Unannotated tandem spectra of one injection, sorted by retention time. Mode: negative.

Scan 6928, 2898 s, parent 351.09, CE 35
strong (>30%): 305.06
medium (5-30%): 178.98 185.23 202.84 233.35 307.11 322.87 333.24
weak (<5%): 173.20 197.01 225.17 245.20 273.20 288.98

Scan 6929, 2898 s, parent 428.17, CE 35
strong (>30%): 324.24

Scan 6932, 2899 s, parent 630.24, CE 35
strong (>30%): 468.39 494.27
medium (5-30%): 332.31 358.29 467.64
weak (<5%): 493.65

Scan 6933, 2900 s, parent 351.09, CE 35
strong (>30%): 305.08
medium (5-30%): 245.13 323.19 333.05
weak (<5%): 178.80 286.99 289.27 291.18 307.02

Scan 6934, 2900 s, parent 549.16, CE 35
strong (>30%): 459.29 503.30
medium (5-30%): 345.30 369.29 387.29 414.81 429.13 453.04 484.84 487.39 489.45 501.17 505.30 531.50
weak (<5%): 262.92 341.20 400.19 476.52

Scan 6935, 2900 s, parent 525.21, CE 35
strong (>30%): 327.26 361.35 479.15 507.36
medium (5-30%): 191.10 201.37 309.38 321.32 345.05 363.30 377.43 389.30 405.17 417.13 429.49 480.28 481.29 493.42

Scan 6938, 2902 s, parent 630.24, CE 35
strong (>30%): 468.39 494.33
medium (5-30%): 332.31 358.30 467.67

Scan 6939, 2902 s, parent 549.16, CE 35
strong (>30%): 459.09 503.22
medium (5-30%): 369.04 370.15 429.36 459.70 478.06 488.33 489.32 505.15 519.23 530.80 531.48
weak (<5%): 172.98 294.41 365.36 386.76 529.29

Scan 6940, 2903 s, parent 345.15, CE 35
strong (>30%): 100.95 161.02 286.11 327.23 328.27
medium (5-30%): 101.94 113.00 124.99 130.86 142.95 162.04 184.11 256.37 285.20 301.28 302.09 310.27 315.92

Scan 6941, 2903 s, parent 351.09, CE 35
strong (>30%): 305.07
medium (5-30%): 332.94
weak (<5%): 185.02 307.11 323.22

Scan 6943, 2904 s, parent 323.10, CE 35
strong (>30%): 112.98 160.96 233.07 305.11
medium (5-30%): 100.91 124.88 130.84 142.97 178.96 203.07 220.95 235.07 275.01 277.18 279.14 293.12
weak (<5%): 185.06 263.11

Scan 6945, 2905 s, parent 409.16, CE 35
strong (>30%): 361.21
medium (5-30%): 362.20 391.18

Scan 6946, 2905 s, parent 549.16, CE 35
strong (>30%): 429.11 459.27 503.35
medium (5-30%): 453.03 487.18 489.15 502.74 505.50 519.19 530.69 531.55
weak (<5%): 341.12 385.23 433.64 455.62 500.44 527.26 529.29

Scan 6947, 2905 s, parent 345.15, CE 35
strong (>30%): 100.96 160.99 286.12 327.21 328.17
medium (5-30%): 102.06 130.88 142.98 162.04 182.98 255.28 256.16 267.61 283.35 285.20 300.32 302.12 310.13

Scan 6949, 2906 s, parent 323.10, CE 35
strong (>30%): 160.99 233.09 305.04
medium (5-30%): 100.90 112.98 118.99 142.90 179.01 203.06 214.94 220.99 235.13 245.14 277.04 279.11 293.17
weak (<5%): 130.96 249.17

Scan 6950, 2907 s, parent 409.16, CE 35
strong (>30%): 361.27
medium (5-30%): 362.36 391.20
weak (<5%): 379.24

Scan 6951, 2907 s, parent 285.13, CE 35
strong (>30%): 241.13 267.16
medium (5-30%): 178.99 183.04 221.14 238.98 257.09
weak (<5%): 243.09

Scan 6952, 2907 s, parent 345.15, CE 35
strong (>30%): 100.93 161.07 256.08 286.11 327.08 328.23
medium (5-30%): 102.02 131.05 140.27 143.01 143.98 161.92 183.16 184.15 201.39 285.14 301.24 302.31

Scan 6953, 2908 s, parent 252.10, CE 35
strong (>30%): 208.12
weak (<5%): 180.07

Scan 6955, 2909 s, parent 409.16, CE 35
strong (>30%): 361.21
medium (5-30%): 362.25 391.24
weak (<5%): 379.25

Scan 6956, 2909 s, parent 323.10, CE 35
strong (>30%): 160.92 233.04 305.22
medium (5-30%): 100.87 112.92 124.99 130.92 142.92 179.12 203.16 221.08 235.06 263.06 275.05 277.17 279.23
weak (<5%): 214.96 293.04

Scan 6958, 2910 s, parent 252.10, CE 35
strong (>30%): 208.07
weak (<5%): 180.06

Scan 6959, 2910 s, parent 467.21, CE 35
strong (>30%): 421.27
weak (<5%): 315.22

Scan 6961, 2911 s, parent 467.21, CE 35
strong (>30%): 421.22
weak (<5%): 315.17

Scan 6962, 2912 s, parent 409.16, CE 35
strong (>30%): 361.24 362.25
medium (5-30%): 391.22 392.23
weak (<5%): 379.26

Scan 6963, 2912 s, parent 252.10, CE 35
strong (>30%): 208.17
weak (<5%): 180.04

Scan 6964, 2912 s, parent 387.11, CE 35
strong (>30%): 341.14
medium (5-30%): 225.13 263.05 327.09 343.22 351.27 369.06
weak (<5%): 179.03 279.10 322.85 344.95

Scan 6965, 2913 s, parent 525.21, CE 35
strong (>30%): 327.24
medium (5-30%): 338.70 345.21 363.32 405.20 422.74 452.99 461.36 463.44 465.49 467.24 479.08 480.36 481.07 489.40 498.10 505.16 507.31

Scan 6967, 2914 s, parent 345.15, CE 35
strong (>30%): 160.92 285.11
medium (5-30%): 100.98 143.04 183.17 255.18 309.12 327.06
weak (<5%): 201.13 315.18

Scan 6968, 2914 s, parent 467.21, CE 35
strong (>30%): 421.21
weak (<5%): 315.15

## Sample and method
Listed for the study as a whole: food metagenome, blank sample
Instrument: LTQ-FT (Thermo Fisher Scientific)
Sample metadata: organism: food metagenome; food: Honey
Project: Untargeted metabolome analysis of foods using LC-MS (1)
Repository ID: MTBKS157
